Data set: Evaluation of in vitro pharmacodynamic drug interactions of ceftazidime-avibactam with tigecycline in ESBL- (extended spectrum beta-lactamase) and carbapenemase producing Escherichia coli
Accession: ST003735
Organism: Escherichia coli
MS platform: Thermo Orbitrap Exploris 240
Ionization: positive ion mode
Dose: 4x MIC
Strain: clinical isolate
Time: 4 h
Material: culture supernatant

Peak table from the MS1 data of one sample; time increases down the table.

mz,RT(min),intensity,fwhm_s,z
86.0963,16.36,6.0e6,18,-
150.0581,16.36,3.4e6,20,-
120.0653,16.36,2.9e6,33,-
132.0653,16.36,1.6e6,7,-
100.0755,16.36,1.2e6,54,-
312.1775,16.39,4.5e6,7,1
156.5924,16.39,1.2e6,7,2
118.0861,16.43,5.5e6,15,-
70.0650,16.43,4.0e6,38,-
84.0806,16.43,7.5e5,14,-
90.0548,16.45,3.4e6,20,-
147.1126,16.45,3.3e6,5,-
104.0705,16.45,2.1e6,14,-
106.0497,16.45,6.4e5,32,-
72.0806,16.49,4.1e6,7,-
447.2347,16.49,3.5e6,7,1
147.1126,16.51,3.0e6,5,-
104.0705,16.51,2.2e6,75,-
132.0653,16.51,1.5e6,6,-
133.1050,16.51,8.7e5,275,-
374.2759,16.53,6.0e6,9,1
100.0755,16.53,1.1e6,7,-
438.2707,16.53,1.0e6,7,-
187.6416,16.54,6.0e5,7,2
266.1610,16.57,1.1e6,8,1
285.1686,16.57,7.4e5,7,1
130.0860,16.60,1.5e6,6,-
74.0599,16.60,1.0e6,23,-
118.0861,16.62,5.6e6,5,-
72.0806,16.62,3.6e6,7,-
413.2139,16.62,1.6e6,7,1
131.1177,16.62,6.8e5,382,-
84.0806,16.62,5.9e5,15,-
100.0755,16.63,1.1e6,8,-
110.0085,16.65,2.9e6,3,-
152.0358,16.68,2.2e6,11,1
110.0086,16.70,4.6e6,11,1
265.0154,16.70,2.3e6,10,1
241.9994,16.70,1.7e6,11,1
223.9888,16.70,1.7e6,9,1
